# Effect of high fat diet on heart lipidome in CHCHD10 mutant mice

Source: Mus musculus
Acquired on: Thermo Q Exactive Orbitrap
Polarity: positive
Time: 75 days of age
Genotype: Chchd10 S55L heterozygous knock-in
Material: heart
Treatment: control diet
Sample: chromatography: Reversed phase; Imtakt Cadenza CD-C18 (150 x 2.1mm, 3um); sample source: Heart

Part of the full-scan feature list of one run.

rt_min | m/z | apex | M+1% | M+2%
23.75 | 951.7382 | 7.8e5 | - | -
23.75 | 551.5032 | 7.0e5 | - | -
23.75 | 597.4875 | 5.3e5 | - | -
23.77 | 426.4661 | 1.4e6 | - | -
23.79 | 998.8143 | 3.3e6 | 71 | -
23.79 | 951.8091 | 1.1e6 | - | -
23.81 | 927.7390 | 1.7e6 | 63 | -
23.81 | 1006.8757 | 1.5e6 | - | -
23.85 | 799.6768 | 3.6e6 | 62 | -
23.85 | 841.6658 | 2.6e6 | - | -
23.87 | 829.7270 | 6.4e6 | - | -
23.87 | 803.7115 | 5.0e6 | - | -
23.87 | 867.6817 | 4.2e6 | - | -
23.87 | 495.4407 | 1.3e6 | - | -
23.91 | 855.7420 | 4.6e6 | - | -
23.93 | 856.7470 | 4.6e6 | - | -
23.93 | 893.7968 | 4.4e6 | - | -
23.97 | 929.8335 | 5.3e6 | - | -
23.97 | 893.6990 | 3.5e6 | - | -
23.97 | 868.6871 | 2.2e6 | - | -
23.99 | 599.5026 | 6.1e6 | 47 | -
23.99 | 892.7910 | 4.5e6 | - | -
23.99 | 955.8496 | 2.6e6 | - | -
23.99 | 980.8607 | 2.5e6 | - | -
23.99 | 911.7862 | 1.9e6 | - | -
23.99 | 941.8313 | 1.7e6 | - | -
23.99 | 937.8047 | 1.0e6 | - | -
24.01 | 927.7383 | 3.2e6 | - | -
24.03 | 919.7147 | 1.9e6 | - | -
24.05 | 760.5821 | 2.7e6 | - | -
24.05 | 788.6162 | 2.4e6 | - | -
24.05 | 787.6041 | 2.1e6 | - | -
24.05 | 894.7035 | 1.9e6 | - | -
24.05 | 663.4535 | 1.3e6 | - | -
24.07 | 929.7547 | 5.4e6 | 72 | -
24.07 | 1000.8296 | 4.0e6 | 85 | -
24.07 | 936.7997 | 2.0e6 | - | -
24.07 | 839.7081 | 1.9e6 | - | -
24.07 | 865.7225 | 1.8e6 | - | -
24.07 | 1034.9080 | 1.5e6 | - | -
24.07 | 920.7705 | 8.3e5 | - | -
24.09 | 1008.8926 | 4.1e6 | 59 | -
24.09 | 994.8775 | 2.6e6 | - | -
24.13 | 869.6988 | 3.7e6 | - | -
24.13 | 895.7141 | 3.7e6 | - | -
24.13 | 828.7120 | 2.5e6 | - | -
24.15 | 913.8903 | 3.5e6 | - | -
24.17 | 570.5464 | 3.5e6 | - | -
24.19 | 827.7084 | 4.9e6 | - | -
24.23 | 831.7436 | 4.2e6 | - | -
24.25 | 883.7721 | 4.4e6 | - | -
24.27 | 857.7575 | 7.1e6 | 67 | -
24.29 | 908.8532 | 7.0e6 | - | -
24.29 | 880.8294 | 4.2e6 | - | -
24.29 | 866.8131 | 3.6e6 | - | -
24.29 | 912.7989 | 2.9e6 | - | -
24.29 | 832.7425 | 1.6e6 | - | -
24.31 | 1002.8476 | 3.8e6 | - | -
24.31 | 884.7767 | 3.3e6 | - | -
24.31 | 870.7030 | 1.9e6 | - | -
24.33 | 956.8632 | 3.7e6 | 55 | -
24.33 | 828.7123 | 3.5e6 | - | -
24.33 | 896.7181 | 2.6e6 | - | -
24.33 | 818.7220 | 2.4e6 | - | -
24.35 | 371.3152 | 4.0e6 | - | -
24.35 | 1011.9132 | 2.3e6 | - | -
24.35 | 998.9061 | 1.6e6 | - | -
24.35 | 589.5179 | 1.5e6 | - | -
24.37 | 931.7714 | 3.8e6 | - | -
24.37 | 942.8444 | 2.7e6 | - | -
24.37 | 788.6146 | 2.7e6 | - | -
24.37 | 870.7519 | 2.7e6 | - | -
24.37 | 599.5028 | 2.1e6 | - | -
24.37 | 923.7878 | 2.0e6 | - | -
24.37 | 882.7897 | 1.7e6 | - | -
24.37 | 792.7059 | 1.4e6 | - | -
24.39 | 940.8313 | 3.4e6 | 50 | -
24.39 | 896.7674 | 2.8e6 | 55 | -
24.39 | 893.7565 | 2.4e6 | - | -
24.39 | 957.7855 | 1.8e6 | - | -
24.39 | 1003.8513 | 1.3e6 | - | -
24.39 | 764.5725 | 1.3e6 | - | -
24.39 | 845.7420 | 1.3e6 | - | -
24.41 | 786.5996 | 6.2e6 | - | -
24.41 | 906.7900 | 3.7e6 | - | -
24.43 | 1004.8612 | 3.3e6 | 57 | -
24.43 | 934.8244 | 3.2e6 | - | -
24.45 | 923.7458 | 5.3e6 | - | -
24.45 | 887.7937 | 3.6e6 | - | -
24.47 | 897.7286 | 4.2e6 | - | -
24.49 | 861.7730 | 2.3e6 | - | -
24.51 | 885.7886 | 5.4e6 | - | -
24.53 | 859.7749 | 4.5e6 | - | -
24.57 | 851.8562 | 6.2e6 | - | -
24.57 | 881.8160 | 4.4e6 | - | -
24.61 | 871.7142 | 4.7e6 | 51 | -
24.61 | 898.7336 | 3.5e6 | - | -
24.63 | 714.6173 | 6.0e6 | 66 | -
24.65 | 908.8592 | 6.2e6 | 61 | 24
24.65 | 1012.9231 | 2.8e6 | 73 | -
24.65 | 834.7572 | 2.0e6 | - | -
24.65 | 933.7869 | 1.8e6 | - | -
24.65 | 915.8170 | 1.8e6 | - | -
24.67 | 896.7715 | 2.9e6 | - | -
24.67 | 599.5026 | 2.8e6 | - | -
24.67 | 768.5527 | 2.3e6 | - | -
24.67 | 812.6552 | 2.2e6 | - | -
24.67 | 792.7060 | 1.9e6 | - | -
24.67 | 925.8024 | 1.8e6 | - | -
24.67 | 617.5498 | 9.4e5 | - | -
24.69 | 942.8463 | 5.5e6 | 71 | -
24.69 | 830.8003 | 2.8e6 | - | -
24.69 | 797.7408 | 2.5e6 | - | -
24.69 | 795.7257 | 2.5e6 | - | -
24.69 | 870.7564 | 2.3e6 | - | -
24.69 | 844.7375 | 1.7e6 | - | -
24.69 | 845.7399 | 1.5e6 | - | -
24.69 | 962.8515 | 1.4e6 | - | -
24.69 | 806.7586 | 1.0e6 | - | -
24.71 | 936.8362 | 6.7e6 | - | -
24.71 | 858.7895 | 5.9e6 | 57 | -
24.71 | 1006.8783 | 2.9e6 | 67 | -
24.71 | 895.7702 | 2.4e6 | - | -
24.71 | 591.5339 | 1.7e6 | - | -
24.71 | 592.5378 | 1.2e6 | - | -
24.71 | 966.8462 | 8.9e5 | - | -
24.71 | 810.7527 | 8.7e5 | - | -
24.73 | 832.7747 | 3.5e6 | 61 | -
24.73 | 897.7730 | 1.5e6 | - | -
24.73 | 968.8615 | 9.9e5 | - | -
24.75 | 810.5995 | 2.7e6 | - | -
24.75 | 921.7872 | 1.7e6 | - | -
24.75 | 880.7464 | 1.6e6 | - | -
24.75 | 869.7552 | 1.4e6 | - | -
24.75 | 589.5552 | 1.3e6 | - | -
24.75 | 1126.9919 | 1.2e6 | - | -
24.75 | 865.7649 | 7.9e5 | - | -
24.75 | 765.5769 | 7.7e5 | - | -
24.77 | 563.5394 | 2.5e6 | 55 | -
24.77 | 853.7274 | 2.2e6 | 42 | -
24.77 | 1100.9767 | 1.2e6 | - | -
24.79 | 561.5239 | 1.8e6 | 35 | -
24.79 | 963.8572 | 1.5e6 | - | -
24.79 | 951.7759 | 1.3e6 | - | -
24.79 | 535.5082 | 1.2e6 | - | -
24.79 | 673.5905 | 9.6e5 | - | -
24.81 | 808.7734 | 4.3e6 | 67 | -
24.81 | 537.5239 | 1.7e6 | - | -
24.81 | 587.5397 | 1.4e6 | - | -
24.81 | 538.5272 | 9.9e5 | - | -
24.83 | 631.5649 | 5.1e6 | 62 | -
24.83 | 531.4080 | 2.4e6 | - | -
24.85 | 1000.9251 | 5.5e6 | 82 | -
24.85 | 905.7597 | 5.3e6 | - | -
24.85 | 925.7594 | 4.7e6 | 38 | 32
24.87 | 905.9279 | 5.2e6 | - | -
24.87 | 937.8419 | 4.0e6 | - | -
24.89 | 936.8896 | 5.0e6 | - | -
24.95 | 982.8764 | 6.5e6 | 66 | -
24.95 | 922.8753 | 4.5e6 | 52 | -
24.95 | 899.7443 | 4.5e6 | 46 | -
24.95 | 879.7467 | 3.7e6 | - | -
24.95 | 937.8948 | 3.2e6 | 32 | -
24.95 | 552.5065 | 2.1e6 | - | -
24.99 | 953.8350 | 7.5e5 | - | -
25.01 | 938.8521 | 6.2e6 | 61 | -
25.01 | 792.5522 | 8.3e5 | - | -
25.01 | 968.7479 | 6.9e5 | - | -
25.03 | 758.5691 | 2.3e6 | - | -
25.03 | 810.5994 | 2.2e6 | - | -
25.03 | 1008.8908 | 2.2e6 | 78 | -
25.03 | 818.7213 | 1.3e6 | 56 | -
25.03 | 806.5676 | 1.1e6 | - | -
25.03 | 371.3580 | 1.1e6 | - | -
25.03 | 845.7406 | 8.9e5 | - | -
25.03 | 961.8203 | 7.3e5 | - | -
25.03 | 808.5845 | 7.3e5 | - | -
25.03 | 812.6555 | 7.2e5 | - | -
25.03 | 792.7070 | 6.2e5 | 78 | -
25.03 | 748.5273 | 5.9e5 | - | -
25.03 | 895.7136 | 5.1e5 | - | -
25.03 | 676.9994 | 4.8e5 | - | -
25.03 | 714.6177 | 4.5e5 | - | -
25.03 | 891.7775 | 3.8e5 | - | -
25.05 | 835.7934 | 4.4e6 | - | -
25.05 | 866.8144 | 3.4e6 | 55 | 23
25.05 | 907.7736 | 2.6e6 | 62 | -
25.05 | 853.7254 | 2.2e6 | 66 | -
25.05 | 1129.0090 | 2.2e6 | 81 | -
25.05 | 1102.9945 | 2.0e6 | 83 | -
25.05 | 970.8784 | 1.9e6 | 72 | -
25.05 | 897.7843 | 1.4e6 | - | -
25.05 | 923.8012 | 1.4e6 | - | -
25.05 | 1155.0243 | 1.1e6 | 77 | -
25.05 | 897.7296 | 9.7e5 | - | -
25.05 | 671.5732 | 9.2e5 | - | -
25.05 | 600.5061 | 8.7e5 | - | -
25.05 | 950.8177 | 8.7e5 | - | -
25.05 | 865.7618 | 8.1e5 | - | -
25.05 | 917.7920 | 6.3e5 | - | -
25.05 | 338.3416 | 5.6e5 | - | -
25.05 | 1035.9138 | 5.5e5 | - | -
25.05 | 949.8149 | 5.3e5 | - | -
25.05 | 922.7840 | 5.1e5 | - | -
25.05 | 943.8064 | 4.4e5 | - | -
25.05 | 851.7171 | 4.3e5 | - | -
25.07 | 788.6152 | 2.8e6 | 44 | -
25.07 | 856.7435 | 2.6e6 | - | -
25.07 | 760.5833 | 2.5e6 | 28 | -
25.07 | 784.5839 | 2.0e6 | 48 | -
25.07 | 692.6331 | 1.9e6 | 50 | -
25.07 | 812.6144 | 1.3e6 | 43 | -
25.07 | 783.5718 | 1.2e6 | - | -
25.07 | 834.6007 | 1.1e6 | - | -
25.07 | 1076.9770 | 9.6e5 | 72 | -
25.07 | 871.7140 | 8.1e5 | - | -
25.07 | 839.7467 | 6.9e5 | - | -
25.07 | 793.5570 | 6.2e5 | 77 | -
25.07 | 627.5335 | 6.0e5 | - | -
25.07 | 769.5561 | 5.8e5 | - | -
25.07 | 825.6924 | 5.7e5 | - | -
25.07 | 829.7234 | 5.1e5 | - | -
25.07 | 836.6161 | 3.9e5 | - | -
25.07 | 638.5715 | 3.5e5 | - | -
25.09 | 808.7742 | 1.5e6 | - | -
25.09 | 804.7795 | 4.5e5 | - | -
25.09 | 695.0097 | 4.2e5 | - | -
25.09 | 1181.0420 | 3.4e5 | - | -
25.11 | 372.3190 | 1.2e6 | - | -
25.11 | 744.5539 | 7.0e5 | - | -
25.11 | 831.8020 | 4.2e5 | - | -
25.11 | 482.4050 | 3.9e5 | - | -
25.11 | 896.7192 | 3.3e5 | - | -
25.11 | 795.6276 | 2.9e5 | - | -
25.13 | 589.5549 | 5.7e6 | 44 | 15
25.13 | 867.7766 | 4.0e6 | 56 | 20
25.13 | 946.9164 | 1.1e6 | 86 | -
25.13 | 1028.9561 | 9.2e5 | 74 | -
25.13 | 718.6494 | 6.0e5 | 69 | -
25.13 | 898.7341 | 5.1e5 | - | -
25.13 | 980.8110 | 3.6e5 | - | -
25.13 | 570.4573 | 3.0e5 | - | -
25.15 | 963.8334 | 3.4e6 | 46 | -
25.15 | 841.7610 | 2.7e6 | 65 | 18
25.15 | 845.7950 | 2.3e6 | 60 | 19
25.15 | 819.7789 | 2.2e6 | 58 | 14
25.15 | 893.7932 | 1.3e6 | 55 | -
25.15 | 871.8089 | 1.2e6 | 41 | -
25.15 | 920.9006 | 9.1e5 | 84 | -
25.15 | 990.8836 | 6.3e5 | 74 | -
25.15 | 989.8492 | 6.1e5 | - | -
25.15 | 1121.9970 | 3.0e5 | - | -
25.15 | 746.5660 | 3.0e5 | - | -
25.17 | 537.5236 | 4.8e6 | 44 | 8
25.17 | 1042.9712 | 1.4e6 | 82 | 35
25.17 | 953.7926 | 1.4e6 | 80 | 37
25.17 | 391.2841 | 1.1e6 | 28 | -
25.17 | 793.7637 | 4.7e5 | 55 | -
25.17 | 659.5966 | 4.5e5 | - | -
25.17 | 966.7328 | 3.6e5 | - | -
25.19 | 810.7899 | 4.4e6 | 51 | 18
25.19 | 1016.9562 | 3.8e6 | 61 | 26
25.19 | 1002.9414 | 2.7e6 | 69 | 28
25.19 | 1022.7952 | 7.4e5 | 54 | -
25.19 | 979.8063 | 6.0e5 | - | -
25.19 | 815.7448 | 5.4e5 | - | -
25.19 | 1070.9421 | 3.8e5 | - | -
25.21 | 371.3155 | 4.2e6 | - | -
25.21 | 633.5811 | 1.8e6 | 40 | 16
25.21 | 964.8682 | 1.8e6 | 97 | -
25.21 | 764.5741 | 1.4e6 | 66 | -
25.21 | 736.0619 | 4.4e5 | - | -
25.23 | 990.9400 | 5.6e6 | 72 | 29
25.23 | 976.9252 | 4.0e6 | 57 | 28
25.23 | 607.5659 | 1.6e6 | 46 | -
25.23 | 996.7793 | 8.7e5 | 46 | -
25.23 | 532.4114 | 7.5e5 | - | -
25.23 | 836.7692 | 6.2e5 | - | -
25.23 | 996.8921 | 5.1e5 | 56 | -
25.23 | 872.7205 | 5.1e5 | - | -
25.23 | 1044.9275 | 4.1e5 | - | -
25.25 | 940.8676 | 4.1e6 | 55 | -
25.25 | 927.7762 | 1.9e6 | 65 | 24
25.25 | 885.7851 | 1.6e6 | 55 | -
25.25 | 964.9214 | 1.2e6 | 46 | 19
25.25 | 950.9032 | 1.2e6 | 45 | -
25.25 | 782.5687 | 9.2e5 | - | -
25.25 | 1183.0559 | 6.3e5 | 88 | -
25.25 | 1135.9805 | 5.3e5 | 76 | -
25.25 | 739.0555 | 3.4e5 | - | -
25.25 | 785.5880 | 3.4e5 | - | -
25.25 | 734.5680 | 3.1e5 | - | -
25.25 | 970.7637 | 2.9e5 | - | -
25.25 | 818.7954 | 2.9e5 | - | -
25.27 | 914.8519 | 4.4e6 | 72 | -
25.27 | 1131.0249 | 2.9e6 | 82 | 32
25.27 | 1157.0406 | 2.2e6 | 85 | -
25.27 | 1010.9083 | 1.6e6 | 69 | -
25.27 | 632.5285 | 6.0e5 | - | -
25.27 | 919.8067 | 5.6e5 | - | -
25.27 | 845.7408 | 4.6e5 | - | -
25.27 | 897.7736 | 3.5e5 | - | -
25.27 | 897.8257 | 3.3e5 | 76 | -
25.27 | 830.7271 | 2.8e5 | - | -
25.29 | 1127.0606 | 1.9e6 | 93 | 43
25.29 | 662.9481 | 1.1e6 | 131 | -
25.29 | 1036.9245 | 6.1e5 | 83 | -
25.29 | 998.9055 | 5.8e5 | - | -
25.29 | 945.8224 | 4.2e5 | - | -
25.29 | 978.8486 | 2.9e5 | 83 | -
25.31 | 972.8935 | 3.3e6 | 79 | -
25.31 | 966.8844 | 1.9e6 | 68 | -
25.31 | 1105.0092 | 1.9e6 | 64 | 26
25.31 | 864.7975 | 1.0e6 | - | -
25.31 | 852.7141 | 3.8e5 | - | -
25.33 | 992.8991 | 5.1e5 | 96 | -
25.33 | 750.5593 | 4.6e5 | 74 | -
25.33 | 838.7812 | 3.1e5 | - | -
25.35 | 895.8509 | 7.8e5 | 36 | -
25.35 | 951.8317 | 6.9e5 | - | -
25.35 | 1078.9917 | 2.9e5 | 64 | -
25.37 | 675.6775 | 2.1e6 | 54 | 13
25.37 | 827.7094 | 1.1e6 | 56 | -
25.37 | 880.7462 | 1.1e6 | - | -
25.37 | 680.6327 | 7.1e5 | 46 | -
25.37 | 738.0588 | 4.4e5 | - | -
25.37 | 526.4317 | 3.0e5 | - | -
25.37 | 468.3899 | 2.8e5 | - | -
25.37 | 386.3776 | 2.7e5 | - | -
25.39 | 942.8837 | 1.3e6 | 62 | -
25.39 | 1026.9955 | 6.1e5 | 82 | -
25.39 | 617.5864 | 4.6e5 | 46 | -
25.39 | 825.6938 | 4.4e5 | 55 | -
25.39 | 673.5885 | 4.2e5 | - | -
25.41 | 668.6338 | 9.3e5 | 63 | -
25.41 | 858.8265 | 7.7e5 | 73 | -
25.41 | 806.7958 | 7.5e5 | 58 | 17
25.41 | 877.7288 | 3.7e5 | 80 | -
25.41 | 735.0625 | 3.5e5 | - | -
25.41 | 782.5688 | 3.5e5 | - | -
25.41 | 761.5876 | 3.3e5 | - | -
25.43 | 916.8685 | 4.1e6 | 61 | 12
25.43 | 1012.9242 | 1.5e6 | 77 | -
25.43 | 895.8078 | 1.4e6 | 56 | -
25.43 | 832.8108 | 1.4e6 | 56 | 19
25.43 | 991.8657 | 1.1e6 | 64 | -
25.43 | 851.7073 | 5.6e5 | - | -
25.43 | 873.8255 | 5.5e5 | - | -
25.43 | 921.8227 | 5.4e5 | 59 | -
25.43 | 1071.0026 | 4.3e5 | 64 | 36
25.43 | 811.6039 | 4.0e5 | - | -
25.43 | 619.6022 | 3.9e5 | 57 | -
25.43 | 618.5131 | 3.8e5 | - | -
25.43 | 1056.9869 | 3.7e5 | 69 | -
25.43 | 974.9507 | 3.4e5 | 80 | -
25.45 | 591.5707 | 2.6e6 | 46 | 15
25.45 | 847.8114 | 6.2e5 | - | -
25.45 | 661.9522 | 5.9e5 | - | -
25.47 | 965.8491 | 2.6e6 | 58 | 13
25.47 | 565.5548 | 1.9e6 | 44 | 8
25.47 | 869.7922 | 1.7e6 | 54 | 21
25.47 | 1044.9879 | 9.8e5 | 75 | 27
25.47 | 1030.9715 | 6.9e5 | 59 | -
25.47 | 660.9529 | 5.0e5 | - | -
25.47 | 948.9324 | 4.5e5 | 60 | -
25.47 | 1185.0700 | 4.2e5 | - | -
25.47 | 981.8241 | 3.5e5 | 69 | -
25.49 | 838.8214 | 1.9e6 | 67 | 16
25.49 | 1005.9604 | 3.8e5 | 38 | -
25.51 | 939.8333 | 1.9e6 | 54 | 19
25.51 | 846.8241 | 4.4e5 | - | -
25.51 | 843.7771 | 3.6e5 | 61 | -
25.53 | 910.8650 | 1.0e6 | 32 | 23
25.53 | 1018.9711 | 8.3e5 | 68 | 22
25.53 | 1186.0752 | 3.8e5 | 53 | -
25.53 | 884.8427 | 3.8e5 | 65 | -
25.53 | 1193.1105 | 3.4e5 | 99 | -
25.55 | 968.9000 | 1.1e6 | 83 | -
25.55 | 1159.0527 | 9.5e5 | 83 | 39
25.55 | 664.9460 | 3.8e5 | - | -
25.55 | 820.8088 | 3.6e5 | - | -
25.55 | 680.4804 | 3.3e5 | - | -
25.57 | 1000.9239 | 7.0e5 | 70 | -
25.57 | 1134.0441 | 6.4e5 | 39 | -
25.59 | 388.3421 | 7.1e5 | - | -
25.61 | 974.9096 | 2.6e6 | 69 | -
25.61 | 994.9146 | 5.9e5 | 76 | -
25.61 | 1038.9381 | 3.5e5 | 77 | -
25.63 | 923.8804 | 5.4e5 | 46 | -
25.63 | 1178.0977 | 3.4e5 | 82 | 52
25.65 | 948.8936 | 2.4e6 | 68 | -
25.69 | 860.8424 | 1.2e6 | 63 | 14
25.69 | 970.9168 | 4.7e5 | 76 | -
25.69 | 886.8596 | 3.1e5 | 61 | -
25.71 | 944.9010 | 1.3e6 | 68 | -
25.71 | 515.4254 | 3.9e5 | - | -
25.73 | 918.8847 | 3.2e6 | 63 | 18
25.73 | 1014.9413 | 1.6e6 | 73 | 32
25.73 | 834.8272 | 1.4e6 | 57 | 22
25.73 | 923.8393 | 5.5e5 | 71 | 18
